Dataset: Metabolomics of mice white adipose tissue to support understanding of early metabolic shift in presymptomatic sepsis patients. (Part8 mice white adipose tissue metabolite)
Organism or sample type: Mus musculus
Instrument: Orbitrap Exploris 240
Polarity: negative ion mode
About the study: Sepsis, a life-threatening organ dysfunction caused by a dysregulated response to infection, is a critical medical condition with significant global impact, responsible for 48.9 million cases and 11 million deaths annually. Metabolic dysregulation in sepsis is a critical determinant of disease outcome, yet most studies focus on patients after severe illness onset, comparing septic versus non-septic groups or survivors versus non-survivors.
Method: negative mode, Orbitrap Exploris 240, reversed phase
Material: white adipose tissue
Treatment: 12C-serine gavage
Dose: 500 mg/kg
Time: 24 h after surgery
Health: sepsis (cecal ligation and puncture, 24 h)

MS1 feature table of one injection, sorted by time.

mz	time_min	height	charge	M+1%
136.984	7.06	3.7e4	-	-
176.909	7.06	3.2e4	-	-
417.852	7.06	2.9e4	-	-
173.909	7.06	2.8e4	-	-
182.989	7.07	8.2e4	-	-
253.919	7.09	1.3e5	-	-
285.080	7.09	5.6e4	-	-
205.014	7.09	4.9e4	-	-
230.986	7.10	1.2e5	-	-
169.925	7.10	1.2e5	-	-
119.908	7.11	1.2e5	-	-
289.934	7.11	9.0e4	-	-
99.926	7.11	6.1e4	-	-
186.904	7.11	5.8e4	-	-
163.897	7.11	5.5e4	-	-
131.952	7.11	4.6e4	-	-
121.905	7.11	4.6e4	-	-
679.705	7.11	2.9e4	-	-
143.935	7.12	8.6e4	-	-
227.093	7.12	7.5e4	-	-
271.929	7.12	7.0e4	-	-
238.937	7.12	4.5e4	-	-
237.931	7.12	2.7e4	-	-
394.903	7.13	6.7e4	-	-
203.074	7.13	3.2e4	-	-
252.830	7.13	2.8e4	-	-
556.720	7.14	4.6e4	-	-
213.015	7.14	3.5e4	-	-
690.694	7.14	3.2e4	-	-
146.935	7.14	3.2e4	-	-
172.894	7.16	3.6e4	-	-
216.871	7.16	3.0e4	-	-
142.914	7.17	8.3e4	-	-
195.103	7.19	4.5e4	-	-
102.934	7.20	4.8e4	-	-
101.981	7.22	5.1e4	-	-
173.082	7.23	6.4e4	-	-
160.976	7.23	3.1e4	-	-
255.929	7.23	3.0e4	-	-
672.781	7.23	2.8e4	-	-
183.005	7.24	1.3e5	-	-
230.986	7.24	6.7e4	-	-
121.029	7.24	5.5e4	-	-
375.166	7.24	3.0e4	-	-
167.108	7.25	7.6e4	-	-
360.239	7.25	5.9e4	-	-
249.032	7.26	1.1e5	-	-
243.124	7.26	6.3e4	-	-
102.934	7.26	4.8e4	-	-
199.098	7.26	3.3e4	-	-
301.932	7.27	1.3e5	-	-
281.010	7.27	4.6e4	-	-
410.896	7.27	4.3e4	-	-
289.906	7.27	3.8e4	-	-
189.113	7.27	3.7e4	-	-
307.968	7.27	3.2e4	-	-
125.097	7.28	1.2e5	-	-
209.079	7.28	8.8e4	-	-
332.020	7.28	7.4e4	-	-
299.096	7.28	6.2e4	-	-
186.114	7.28	6.1e4	-	-
287.044	7.28	5.2e4	-	-
331.924	7.28	4.8e4	-	-
328.026	7.28	3.3e4	-	-
329.927	7.30	1.2e5	-	-
225.025	7.30	1.0e5	-	-
287.023	7.30	6.5e4	-	-
225.008	7.30	4.1e4	-	-
344.979	7.30	3.8e4	-	-
227.129	7.30	3.3e4	-	-
255.124	7.30	3.0e4	-	-
155.071	7.31	5.0e4	-	-
205.035	7.31	3.0e4	-	-
255.070	7.32	5.6e4	-	-
338.023	7.33	1.0e5	-	-
271.166	7.33	5.5e4	-	-
362.031	7.33	4.9e4	-	-
340.019	7.33	3.0e4	-	-
303.145	7.35	7.7e4	-	-
145.087	7.35	6.0e4	-	-
112.988	7.37	4.8e4	-	-
300.027	7.37	3.1e4	-	-
357.196	7.38	1.1e5	-	-
255.062	7.39	1.0e5	-	-
371.255	7.39	4.7e4	-	-
511.819	7.39	3.0e4	-	-
241.039	7.41	1.4e5	-	-
377.929	7.41	8.7e4	-	-
225.025	7.41	6.6e4	-	-
224.027	7.41	6.4e4	-	-
270.971	7.43	3.1e4	-	-
738.766	7.45	3.2e4	-	-
324.881	7.45	2.8e4	-	-
415.954	7.46	7.9e4	-	-
431.030	7.46	4.5e4	-	-
102.934	7.47	6.5e4	-	-
403.197	7.47	4.0e4	-	-
159.103	7.50	3.1e4	-	-
185.118	7.54	8.0e4	-	-
152.978	7.54	4.8e4	-	-
480.811	7.54	2.9e4	-	-
188.951	7.55	1.2e5	-	-
144.962	7.55	8.0e4	-	-
190.949	7.55	7.7e4	-	-
294.065	7.56	6.3e4	-	-
417.851	7.57	2.7e4	-	-
129.976	7.58	1.1e5	-	-
417.213	7.58	4.8e4	-	-
152.035	7.59	8.6e4	-	-
287.150	7.59	5.3e4	-	-
171.947	7.60	3.4e4	-	-
212.921	7.62	2.7e4	-	-
147.939	7.63	3.3e4	-	-
159.103	7.63	3.0e4	-	-
389.948	7.63	2.8e4	-	-
399.977	7.65	6.6e4	-	-
223.901	7.65	6.1e4	-	-
221.082	7.65	5.0e4	-	-
403.953	7.66	6.0e4	-	-
608.735	7.66	3.1e4	-	-
330.827	7.66	2.7e4	-	-
505.801	7.67	3.5e4	-	-
265.148	7.67	3.2e4	-	-
299.198	7.68	1.4e5	-	-
431.229	7.68	1.0e5	-	-
219.951	7.68	6.3e4	-	-
413.191	7.68	4.8e4	-	-
106.944	7.68	3.4e4	-	-
179.903	7.68	3.1e4	-	-
604.793	7.68	2.9e4	-	-
284.878	7.68	2.9e4	-	-
84.991	7.68	2.8e4	-	-
329.085	7.69	8.4e4	-	-
489.973	7.69	5.1e4	-	-
154.974	7.69	3.1e4	-	-
442.167	7.69	3.0e4	-	-
289.895	7.69	2.8e4	-	-
102.933	7.70	6.1e4	-	-
199.134	7.73	1.1e5	-	-
377.070	7.73	6.8e4	-	-
173.118	7.73	4.8e4	-	-
330.899	7.73	2.8e4	-	-
426.952	7.74	1.4e5	-	-
411.979	7.74	1.1e5	-	-
457.983	7.74	4.4e4	-	-
147.947	7.74	4.4e4	-	-
321.872	7.74	3.8e4	-	-
141.936	7.74	3.6e4	-	-
305.860	7.74	3.0e4	-	-
248.922	7.74	3.0e4	-	-
591.762	7.74	2.7e4	-	-
281.027	7.75	1.5e5	-	-
440.041	7.75	5.3e4	-	-
227.129	7.75	3.5e4	-	-
410.812	7.75	2.9e4	-	-
416.207	7.76	7.7e4	-	-
346.863	7.76	3.5e4	-	-
507.876	7.76	3.1e4	-	-
166.051	7.76	3.1e4	-	-
174.951	7.76	3.0e4	-	-
678.797	7.76	2.9e4	-	-
141.868	7.77	3.6e4	-	-
327.164	7.78	3.6e4	-	-
449.952	7.79	1.5e5	-	-
253.145	7.79	8.3e4	-	-
616.769	7.79	4.4e4	-	-
679.705	7.79	2.7e4	-	-
193.087	7.80	6.5e4	-	-
476.830	7.80	6.0e4	-	-
598.854	7.80	5.5e4	-	-
147.939	7.80	3.3e4	-	-
204.897	7.80	3.0e4	-	-
403.849	7.80	3.0e4	-	-
384.861	7.81	7.6e4	-	-
756.740	7.81	4.2e4	-	-
395.892	7.81	3.4e4	-	-
557.812	7.81	3.0e4	-	-
484.915	7.82	1.1e5	-	-
386.931	7.82	7.0e4	-	-
384.935	7.82	6.3e4	-	-
594.217	7.82	6.2e4	-	-
112.988	7.82	5.7e4	-	-
172.894	7.82	5.3e4	-	-
489.825	7.82	4.1e4	-	-
306.908	7.82	3.1e4	-	-
496.791	7.82	3.0e4	-	-
630.765	7.82	3.0e4	-	-
336.846	7.82	2.9e4	-	-
138.020	7.82	2.9e4	-	-
417.961	7.84	6.5e4	-	-
239.060	7.84	4.9e4	-	-
394.818	7.84	4.0e4	-	-
121.913	7.84	3.5e4	-	-
318.872	7.84	3.2e4	-	-
481.793	7.84	2.7e4	-	-
174.926	7.85	4.9e4	-	-
83.931	7.85	4.1e4	-	-
131.944	7.85	3.5e4	-	-
348.839	7.85	2.8e4	-	-
102.934	7.86	9.5e4	-	-
